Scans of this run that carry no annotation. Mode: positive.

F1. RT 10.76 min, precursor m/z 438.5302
- TOP: 371.1555
- HIGH: 181.0825 226.9465 234.1569 253.8798 300.9665 315.1664 337.1613 360.9183 389.7080 395.3269 435.7402 436.2077 436.2896

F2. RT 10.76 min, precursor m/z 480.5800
- TOP: 441.2944
- MID: 158.9648 175.9556 242.9234 243.9389 256.3004 293.7427 371.1612 439.1536 442.3010 442.3417 460.3194 477.3176 478.3150

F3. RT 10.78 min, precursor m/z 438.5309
- TOP: 96.0596 184.8890 263.1307 271.0181 301.2235 369.2312 372.1652 399.2505
- HIGH: 165.0854 308.8945 371.2648 373.2501 389.0169 411.8717

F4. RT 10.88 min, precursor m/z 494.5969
- TOP: 226.9522
- HIGH: 158.9595 362.9263
- MID: 236.2149 243.2904 270.3172 285.3012 324.8335 452.4847 453.7916 455.3079 484.9301 492.2893 492.5526

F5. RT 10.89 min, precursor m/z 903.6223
- TOP: 226.9503
- MID: 158.9611 362.9304 430.9152 447.0229 515.2485 566.8939 575.2630 634.8763 661.3001 662.3063 702.8674 838.8337 869.5716

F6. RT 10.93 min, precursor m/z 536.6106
- TOP: 494.5230
- HIGH: 129.9874 265.9606 284.2875 441.2990 471.7906 495.5228 533.3668
- MID: 184.8853 264.3099 289.7907 313.0777 465.7964 469.1875

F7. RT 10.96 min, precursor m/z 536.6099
- TOP: 284.2922 494.5259
- HIGH: 129.9881 202.0517 252.8763 265.9587 307.8143 401.9430 495.5292 497.3710 507.3096 520.5792 533.3282 533.8546

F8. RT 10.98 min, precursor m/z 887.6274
- TOP: 226.9500
- HIGH: 455.3097 583.8733 827.5595 885.5535
- MID: 158.9623 362.9167 430.9180 533.2583 566.8826 593.2725 798.8329 811.5776 828.5634

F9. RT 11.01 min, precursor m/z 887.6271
- TOP: 827.5481
- HIGH: 226.9526 455.3185 575.2617 593.2816 828.5311 829.5524 885.5620
- MID: 362.1748 362.9268 459.2260 473.2204 498.8978 815.5195

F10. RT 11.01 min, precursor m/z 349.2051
- TOP: 109.0973 129.9830 147.1142 181.0798 226.9436 283.1227 286.9702 347.2141 347.2567

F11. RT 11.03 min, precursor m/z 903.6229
- TOP: 575.2628 661.3021
- HIGH: 226.9510 515.2463 576.2685
- MID: 430.9152 516.2512 566.8893 634.8752 660.2983 662.3039 702.8592 770.8523 838.8312

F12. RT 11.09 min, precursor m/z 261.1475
- TOP: 159.0900 188.9762 216.1400 230.8727 233.1950 258.9049 259.0811 259.1118
- HIGH: 259.2097

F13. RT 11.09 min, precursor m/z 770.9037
- TOP: 226.9493
- HIGH: 430.9105
- MID: 158.9610 197.8832 362.9221 469.9092 498.8956 566.8816 634.8837 702.8676
- LOW: 294.9321 397.1248 431.9213 567.9016

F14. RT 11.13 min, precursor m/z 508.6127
- TOP: 306.8926 441.3004
- HIGH: 256.2590 268.2950 308.8659 351.2097 437.2351 442.3058 495.4105 499.3431 505.3342 506.3393 506.5141 506.5556

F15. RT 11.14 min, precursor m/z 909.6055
- TOP: 226.9483 663.3032 905.5701
- HIGH: 494.5615 575.2662 576.2648 577.2640 634.8841 661.2995 662.3035 906.5783 907.5687
- MID: 460.2259 702.8545

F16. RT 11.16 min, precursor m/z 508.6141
- TOP: 226.9491 441.2928 442.2960 505.3120 506.5591
- HIGH: 194.0943 201.0967 268.2923 371.1592 398.9005 428.2776 475.2432 506.4183 506.5247

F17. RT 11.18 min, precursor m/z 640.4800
- TOP: 283.2581 637.5414
- HIGH: 226.9490 228.9542 301.1678 371.1619 401.9366 434.2507 570.3371 573.8456 637.8719 638.4160 638.5494 638.6761

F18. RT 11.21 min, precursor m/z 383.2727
- TOP: 342.2200
- HIGH: 344.2230
- MID: 259.1463 315.2088 317.2090 343.2239 383.2726
- LOW: 96.0167 161.0369 217.0977 245.1312 298.1837 345.2247 381.2949

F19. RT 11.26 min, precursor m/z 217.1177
- TOP: 189.0074 215.1272

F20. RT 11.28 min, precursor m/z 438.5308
- TOP: 371.1607
- HIGH: 129.9836 156.1824 186.2296 206.8909 226.9416 268.3130 271.9670 321.8599 365.3689 371.2949 407.8844 436.3600 436.9687

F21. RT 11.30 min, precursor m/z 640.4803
- TOP: 637.5374
- HIGH: 200.9650 226.9487 265.9644 284.2661 287.0895 336.9327 401.9331 435.3351 527.8914 605.8782 637.9743 638.4067 638.5411

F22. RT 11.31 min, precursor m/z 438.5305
- TOP: 371.1598
- HIGH: 134.9979 256.9594 301.1707 305.8767 321.8593 327.1977 332.0723 377.8057 379.3082 406.2330 435.7203
- MID: 363.2141 389.0176

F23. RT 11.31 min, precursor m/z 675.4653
- TOP: 184.8897 640.4546
- HIGH: 158.9644 175.0647 226.9530 279.1953 304.9724 430.8979 430.9251 441.3008 470.9324 606.9401 611.4251 640.3527

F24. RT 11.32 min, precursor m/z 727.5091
- TOP: 685.4343 686.4274
- HIGH: 192.1447 226.9565 311.2607 317.8865 320.8621 420.9047 456.8372 488.7853 591.3026 657.3665 687.4517 725.6946

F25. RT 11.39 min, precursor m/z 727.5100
- TOP: 226.9516 566.8787 685.4294 686.4344
- HIGH: 158.9625 216.9256 252.8718 320.8641 473.1201 508.5844 526.8063 592.8239 725.4844 725.5921

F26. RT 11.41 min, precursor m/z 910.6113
- TOP: 226.9489 494.5612
- HIGH: 362.9266 578.2735 634.8770 906.5771
- MID: 158.9670 294.9344 462.2225 495.5764 518.2626 576.2416 663.3052 770.8450

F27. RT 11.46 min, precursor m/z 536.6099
- TOP: 226.9515 265.9616 453.7771 533.3677 533.8315 534.3406
- HIGH: 256.2604 285.2933 373.0459 401.9390 467.2455 494.5210 533.3304 533.4252

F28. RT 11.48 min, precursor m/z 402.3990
- TOP: 150.0900 197.9723 400.3138
- HIGH: 121.9054 129.9873 132.0814 132.9844 145.0625 173.0744 265.9619 283.2652 289.9218 399.2769 400.2719

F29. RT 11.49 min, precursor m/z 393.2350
- TOP: 226.9511
- HIGH: 157.0840 158.9627 237.1180
- MID: 127.0345 189.9935 288.0677 350.8234 391.1326 391.1855

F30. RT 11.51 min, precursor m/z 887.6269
- TOP: 226.9489 827.5497 885.5549
- HIGH: 362.9258 430.9187 515.2428 575.2609 576.2756 885.6134
- MID: 494.5692 516.2453 583.8926 809.5382 828.5458

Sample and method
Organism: Cyanobacteria
Mass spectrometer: maXis
Preparation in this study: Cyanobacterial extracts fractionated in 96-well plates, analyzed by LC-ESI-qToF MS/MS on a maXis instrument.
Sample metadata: method: LC-ESI-qToF MS/MS, maXis
Project: Cyanobacteria
